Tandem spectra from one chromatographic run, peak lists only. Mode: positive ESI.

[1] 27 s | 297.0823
> [283.031]=1000
> [235.918]=524
> [91.058]=683
> [87.004]=385

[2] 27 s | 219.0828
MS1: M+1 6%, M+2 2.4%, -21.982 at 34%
> [219.083]=1000
> [177.061]=280
> [174.180]=182
> [159.051]=441
> [134.996]=244
> [98.976]=233

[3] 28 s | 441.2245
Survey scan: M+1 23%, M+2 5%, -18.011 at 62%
> [441.220]=1000
> [277.280]=578
> [168.144]=499
> [162.797]=541

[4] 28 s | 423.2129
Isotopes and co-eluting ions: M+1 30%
> [392.458]=1000
> [251.238]=940
> [91.921]=759
> [59.058]=638

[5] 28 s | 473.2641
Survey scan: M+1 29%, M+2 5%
> [59.061]=1000

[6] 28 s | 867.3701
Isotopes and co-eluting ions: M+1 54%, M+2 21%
> [619.622]=30
> [453.167]=1000
> [392.876]=26
> [292.959]=50
> [208.085]=26
> [154.089]=27
> [128.954]=55

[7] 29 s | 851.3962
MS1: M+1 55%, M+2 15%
> [437.193]=1000
> [356.987]=20
> [260.062]=22
> [224.925]=21

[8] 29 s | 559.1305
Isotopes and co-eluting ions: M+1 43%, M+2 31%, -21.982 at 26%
> [559.130]=1000
> [226.987]=347
> [186.995]=434
> [104.993]=237
> [62.983]=540

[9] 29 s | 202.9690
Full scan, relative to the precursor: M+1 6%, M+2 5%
> [179.076]=271
> [161.066]=231
> [150.152]=85
> [149.186]=71
> [137.030]=953
> [120.967]=189
> [119.019]=1000
> [62.983]=552

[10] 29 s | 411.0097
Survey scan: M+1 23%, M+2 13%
> [377.467]=69
> [247.004]=537
> [186.996]=93
> [132.053]=65
> [104.993]=1000
> [82.945]=85

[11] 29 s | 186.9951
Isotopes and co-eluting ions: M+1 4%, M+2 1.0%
> [104.993]=1000

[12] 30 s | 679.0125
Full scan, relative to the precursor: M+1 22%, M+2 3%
> [268.998]=1000
> [186.995]=857
> [145.169]=56
> [128.953]=85
> [104.993]=341

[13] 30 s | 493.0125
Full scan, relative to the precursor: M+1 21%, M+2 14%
> [333.654]=109
> [263.054]=100
> [251.774]=99
> [247.003]=673
> [186.995]=286
> [128.954]=109
> [104.993]=1000
> [94.912]=96
> [90.122]=91

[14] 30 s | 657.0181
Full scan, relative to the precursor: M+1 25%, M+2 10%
> [382.148]=313
> [329.006]=752
> [300.352]=345
> [300.319]=355
> [247.003]=421
> [104.993]=1000
> [61.075]=275

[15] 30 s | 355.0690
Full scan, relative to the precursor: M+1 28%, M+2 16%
> [285.011]=450
> [252.718]=200
> [91.058]=1000
> [73.048]=196

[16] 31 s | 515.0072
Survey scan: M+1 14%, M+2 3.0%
> [295.811]=24
> [268.998]=487
> [186.995]=1000
> [128.954]=43
> [104.993]=906

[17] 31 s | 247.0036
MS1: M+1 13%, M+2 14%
> [150.352]=24
> [124.087]=28
> [104.993]=1000
> [96.813]=22
> [82.946]=219
> [59.195]=20

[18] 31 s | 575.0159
> [329.010]=272
> [247.004]=1000
> [225.968]=209
> [195.814]=195
> [186.996]=343
> [128.954]=242
> [104.993]=771
> [67.039]=176
> [61.926]=195

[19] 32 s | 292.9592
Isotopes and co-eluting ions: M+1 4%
> [229.551]=20
> [175.880]=20
> [128.954]=1000

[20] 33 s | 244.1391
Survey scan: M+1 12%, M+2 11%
> [202.092]=38
> [184.082]=38
> [179.076]=696
> [161.066]=933
> [160.045]=292
> [142.035]=740
> [137.030]=799
> [119.019]=1000
> [116.940]=32
> [101.009]=109
> [91.119]=32
> [74.090]=33

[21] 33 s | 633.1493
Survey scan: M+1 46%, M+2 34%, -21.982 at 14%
> [633.150]=1000
> [503.426]=698
> [289.891]=608
> [152.133]=766
> [144.871]=588
> [92.001]=566
> [69.029]=486

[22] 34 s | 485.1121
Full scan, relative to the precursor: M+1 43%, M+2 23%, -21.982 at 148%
> [485.111]=1000
> [411.997]=518
> [391.307]=419
> [274.840]=376
> [237.833]=346
> [212.883]=357

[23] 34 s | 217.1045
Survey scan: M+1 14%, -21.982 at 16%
> [217.105]=1000
> [180.772]=125
> [110.647]=101
> [109.370]=95
> [104.765]=98
> [100.265]=95
> [97.819]=84
> [91.073]=91
> [68.090]=103
> [60.148]=78
> [53.643]=74

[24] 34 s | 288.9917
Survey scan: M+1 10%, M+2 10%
> [276.016]=197
> [253.075]=217
> [252.846]=263
> [206.990]=323
> [104.993]=671
> [64.981]=198
> [64.978]=1000

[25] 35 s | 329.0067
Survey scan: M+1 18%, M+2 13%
> [278.516]=22
> [247.004]=146
> [115.412]=21
> [104.993]=1000
> [93.240]=22
> [85.435]=21

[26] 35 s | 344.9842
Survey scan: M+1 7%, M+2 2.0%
> [262.980]=265
> [261.031]=59
> [198.990]=52
> [104.993]=1000
> [79.909]=45
> [54.896]=38

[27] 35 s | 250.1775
> [250.177]=932
> [229.001]=1000
> [227.021]=873
> [151.003]=709
> [136.988]=742
> [94.862]=810
> [87.103]=826
> [54.078]=579

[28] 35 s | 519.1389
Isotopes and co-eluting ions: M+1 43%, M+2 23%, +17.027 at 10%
> [512.484]=730
> [438.972]=585
> [437.193]=928
> [299.061]=1000
> [175.150]=610
> [167.056]=720
> [110.004]=504

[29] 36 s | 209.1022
> [169.034]=65
> [167.056]=1000
> [166.167]=57
> [149.045]=112
> [149.023]=114
> [143.140]=74
> [135.080]=423
> [116.986]=59
> [89.079]=58

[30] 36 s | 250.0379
> [229.002]=963
> [227.022]=1000
> [126.185]=766
> [77.774]=753
> [71.128]=750
> [62.484]=696
> [55.356]=632

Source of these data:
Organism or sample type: Homo sapiens
Acquired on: Thermo Scientific Q Exactive Orbitrap
Sample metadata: clinical group: secondary progressive multiple sclerosis; method: lipidomics positive mode; material: cerebrospinal fluid; treatment: intracerebroventricular transplantation of allogeneic neural stem cells; time: 6 months after transplantation; time group: FU6
Project: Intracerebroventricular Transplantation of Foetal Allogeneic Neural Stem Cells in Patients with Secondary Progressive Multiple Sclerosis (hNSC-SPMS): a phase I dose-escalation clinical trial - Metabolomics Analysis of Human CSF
